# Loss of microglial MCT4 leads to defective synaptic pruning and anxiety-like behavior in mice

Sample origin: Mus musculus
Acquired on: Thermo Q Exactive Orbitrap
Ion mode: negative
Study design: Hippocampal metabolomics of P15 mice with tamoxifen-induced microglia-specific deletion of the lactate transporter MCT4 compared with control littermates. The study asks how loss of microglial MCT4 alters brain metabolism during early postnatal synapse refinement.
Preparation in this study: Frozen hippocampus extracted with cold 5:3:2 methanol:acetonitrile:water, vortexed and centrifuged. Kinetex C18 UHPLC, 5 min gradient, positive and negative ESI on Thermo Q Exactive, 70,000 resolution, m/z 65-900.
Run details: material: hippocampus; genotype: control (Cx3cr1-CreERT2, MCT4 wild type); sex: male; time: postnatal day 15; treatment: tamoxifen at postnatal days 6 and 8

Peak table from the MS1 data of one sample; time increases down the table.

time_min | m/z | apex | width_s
3.82 | 200.985 | 8.0e3 | 21
3.83 | 242.872 | 9.8e4 | 12
3.83 | 239.871 | 8.9e4 | 20
3.83 | 372.862 | 7.7e4 | 7
3.83 | 132.922 | 5.0e4 | 7
3.83 | 240.076 | 4.6e4 | 13
3.83 | 432.828 | 3.9e4 | 5
3.83 | 241.074 | 3.8e4 | 13
3.83 | 297.243 | 3.4e4 | 3
3.83 | 206.905 | 2.8e4 | 12
3.83 | 299.044 | 2.7e4 | 8
3.83 | 526.314 | 2.6e4 | 3
3.83 | 167.835 | 1.8e4 | 5
3.83 | 208.934 | 1.4e4 | 6
3.83 | 397.762 | 1.2e4 | 8
3.83 | 254.960 | 9.0e3 | 6
3.83 | 399.762 | 8.3e3 | 3
3.83 | 430.833 | 3.1e4 | 6
3.83 | 221.066 | 2.6e4 | 11
3.83 | 314.857 | 1.9e4 | 5
3.83 | 177.902 | 1.5e4 | 8
3.83 | 200.858 | 1.3e4 | 6
3.83 | 80.010 | 7.9e3 | 4
3.84 | 275.878 | 3.9e4 | 10
3.84 | 125.899 | 3.3e4 | 4
3.84 | 350.860 | 2.4e4 | 6
3.84 | 136.885 | 2.0e4 | 4
3.84 | 119.931 | 1.1e4 | 4
3.84 | 131.016 | 9.5e3 | 6
3.84 | 261.025 | 9.1e3 | 2
3.84 | 104.034 | 7.8e3 | 9
3.85 | 450.839 | 3.3e4 | 9
3.85 | 240.081 | 2.3e4 | 10
3.85 | 184.984 | 2.1e4 | 8
3.85 | 236.816 | 1.9e4 | 5
3.85 | 225.185 | 1.8e4 | 2
3.85 | 213.185 | 1.8e4 | 4
3.85 | 135.030 | 1.7e4 | 9
3.85 | 279.232 | 1.1e4 | 7
3.85 | 162.102 | 9.0e3 | 10
3.85 | 199.850 | 2.2e4 | 15
3.85 | 227.040 | 1.4e4 | 15
3.85 | 232.952 | 1.3e4 | 7
3.85 | 154.927 | 1.0e4 | 10
3.85 | 118.917 | 9.2e3 | 7
3.86 | 234.819 | 5.4e4 | 7
3.86 | 222.120 | 1.9e4 | 10
3.86 | 300.099 | 1.6e4 | 10
3.86 | 235.819 | 1.3e4 | 7
3.86 | 241.869 | 1.3e4 | 6
3.86 | 252.905 | 1.3e4 | 7
3.86 | 298.825 | 1.2e4 | 9
3.86 | 102.054 | 8.9e3 | 2
3.86 | 236.887 | 8.7e3 | 5
3.87 | 372.808 | 5.1e4 | 14
3.87 | 99.924 | 5.0e4 | 4
3.87 | 178.883 | 4.3e4 | 11
3.87 | 363.034 | 1.5e4 | 8
3.87 | 112.954 | 1.0e4 | 21
3.87 | 193.910 | 9.8e3 | 4
3.87 | 234.913 | 9.8e3 | 7
3.87 | 332.877 | 2.1e4 | 7
3.87 | 255.900 | 2.1e4 | 9
3.87 | 139.937 | 1.2e4 | 7
3.87 | 110.984 | 1.1e4 | 10
3.87 | 446.964 | 7.9e3 | 7
3.88 | 227.201 | 4.6e4 | 9
3.88 | 194.912 | 1.2e4 | 10
3.88 | 256.820 | 8.6e3 | 14
3.89 | 133.013 | 1.0e5 | 15
3.89 | 65.013 | 1.0e5 | 18
3.89 | 171.005 | 5.7e4 | 15
3.89 | 276.819 | 2.5e4 | 12
3.89 | 253.217 | 2.1e4 | 15
3.89 | 136.963 | 2.0e4 | 7
3.89 | 314.784 | 2.0e4 | 10
3.89 | 223.117 | 1.9e4 | 15
3.89 | 377.013 | 1.8e4 | 10
3.89 | 180.899 | 1.6e4 | 15
3.89 | 452.781 | 1.4e4 | 8
3.89 | 240.858 | 1.3e4 | 16
3.89 | 322.044 | 8.4e3 | 9
3.89 | 419.987 | 8.1e3 | 12
3.89 | 117.931 | 7.6e3 | 12
3.89 | 118.950 | 7.5e3 | 10
3.89 | 346.055 | 5.5e4 | 14
3.89 | 156.000 | 4.5e4 | 33
3.89 | 317.778 | 3.7e4 | 13
3.89 | 297.827 | 3.2e4 | 11
3.89 | 374.805 | 2.7e4 | 6
3.89 | 454.776 | 2.5e4 | 10
3.89 | 136.990 | 2.1e4 | 30
3.89 | 394.754 | 2.0e4 | 9
3.89 | 98.972 | 1.9e4 | 13
3.89 | 241.217 | 1.8e4 | 9
3.89 | 136.885 | 1.6e4 | 6
3.89 | 98.965 | 1.5e4 | 9
3.89 | 252.924 | 1.3e4 | 9
3.89 | 260.025 | 9.9e3 | 4
3.89 | 80.973 | 9.6e3 | 8
